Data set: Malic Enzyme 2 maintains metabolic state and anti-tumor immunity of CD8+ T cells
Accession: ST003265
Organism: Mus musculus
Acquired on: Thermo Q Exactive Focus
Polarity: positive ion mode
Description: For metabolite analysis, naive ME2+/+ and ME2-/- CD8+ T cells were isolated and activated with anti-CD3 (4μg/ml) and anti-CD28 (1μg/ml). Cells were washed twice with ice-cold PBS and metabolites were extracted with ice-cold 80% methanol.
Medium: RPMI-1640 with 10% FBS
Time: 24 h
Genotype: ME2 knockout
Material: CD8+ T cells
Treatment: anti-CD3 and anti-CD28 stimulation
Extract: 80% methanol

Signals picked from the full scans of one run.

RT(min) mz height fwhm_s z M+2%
3.46 120.011 2.1e5 9 - -
3.46 347.083 2.1e5 4 - -
3.46 336.326 2.0e5 159 - -
3.46 219.047 1.8e5 185 - -
3.46 138.058 1.2e5 7 - -
3.47 244.191 2.2e6 4 1 -
3.47 198.185 4.4e5 6 - -
3.47 400.342 4.3e5 5 1 -
3.47 302.244 3.2e5 4 - -
3.47 701.560 2.6e5 5 1 -
3.47 180.175 2.2e5 5 - -
3.47 414.300 2.2e5 5 - -
3.47 282.147 1.7e5 3 - -
3.47 189.058 1.6e5 5 - -
3.47 229.050 1.5e5 13 - -
3.47 704.579 1.4e5 4 - -
3.47 121.032 1.3e5 9 - -
3.47 173.132 1.2e5 103 - -
3.49 82.945 5.7e5 18 - -
3.49 194.081 4.8e5 5 - -
3.49 281.095 4.4e5 5 - -
3.49 256.821 4.1e5 8 - -
3.49 212.164 3.5e5 6 - -
3.49 496.340 3.3e5 5 1 -
3.49 196.865 2.8e5 11 - -
3.49 254.824 2.7e5 9 - -
3.49 337.143 2.2e5 15 - -
3.49 138.906 2.0e5 12 - -
3.49 258.818 1.9e5 9 - -
3.49 353.117 1.9e5 20 - -
3.49 314.779 1.9e5 8 - -
3.49 89.071 1.7e5 70 - -
3.49 230.175 1.6e5 5 - -
3.49 316.776 1.3e5 7 - -
3.49 312.782 1.3e5 7 - -
3.49 112.896 1.2e5 11 - -
3.49 374.735 1.2e5 7 - -
3.49 343.295 1.1e5 3 - -
3.49 197.988 1.1e5 10 - -
3.50 80.948 1.6e6 17 - -
3.50 96.922 4.1e5 15 - -
3.50 198.862 2.4e5 11 - -
3.50 226.020 2.2e5 11 - -
3.50 202.216 1.6e5 18 - -
3.50 372.738 1.5e5 7 - -
3.50 199.009 1.4e5 9 - -
3.50 140.904 1.4e5 14 - -
3.50 174.972 1.2e5 10 - -
3.50 98.919 1.2e5 16 - -
3.50 143.082 1.2e5 33 - -
3.50 202.107 1.2e5 20 - -
3.58 703.576 3.3e5 5 1 -
3.58 701.560 2.6e5 5 - -
3.60 262.238 2.1e5 4 - -
3.61 400.342 1.7e5 5 - -
3.66 218.211 3.2e5 8 1 -
3.66 268.998 2.0e5 44 - -
3.71 783.573 6.1e5 9 1 20
3.71 760.586 3.1e5 7 1 -
3.71 758.570 2.1e5 7 1 -
3.72 786.602 1.4e5 8 1 -
3.74 732.554 1.5e5 7 1 -
3.77 288.290 2.2e5 35 - -
3.84 98.071 3.2e5 203 - -
3.95 104.107 1.2e6 23 - -
4.03 274.274 1.5e6 38 1 -
4.23 246.243 3.7e5 17 1 -
4.24 90.067 1.4e5 7 - -
4.26 290.269 2.7e5 17 1 -
4.29 243.183 1.3e5 17 - -
4.30 748.528 3.2e5 23 - -
4.30 218.211 1.6e5 36 - -
4.32 156.138 1.6e5 14 - -
4.33 793.555 1.4e5 18 - -
4.35 790.538 2.1e5 33 - -
4.35 749.531 1.7e5 21 - -
4.35 652.411 1.2e5 25 - -
4.37 752.559 2.0e5 38 1 -
4.38 873.553 1.3e5 14 - -
4.40 724.528 4.6e5 32 1 -
4.40 764.522 3.8e5 31 - -
4.40 90.067 2.3e5 16 - -
4.41 767.542 2.2e5 28 - -
4.41 750.544 1.9e5 27 - -
4.44 740.523 4.5e5 35 1 -
4.46 766.539 4.7e5 34 - -
4.46 792.554 2.8e5 35 - -
4.46 765.526 1.9e5 28 - -
4.49 189.058 1.2e5 148 - -
4.52 882.600 2.4e5 13 1 -
4.53 886.632 1.1e6 13 1 21
4.53 884.616 2.4e5 14 - -
4.55 858.600 2.3e6 12 1 -
4.55 158.096 1.8e5 342 - -
4.55 770.605 1.2e5 6 - -
4.56 856.584 4.9e5 16 1 -
4.56 854.569 2.2e5 16 1 -
4.58 885.620 1.4e5 13 - -
4.59 104.107 1.3e6 43 - -
4.59 86.096 5.1e5 251 - -
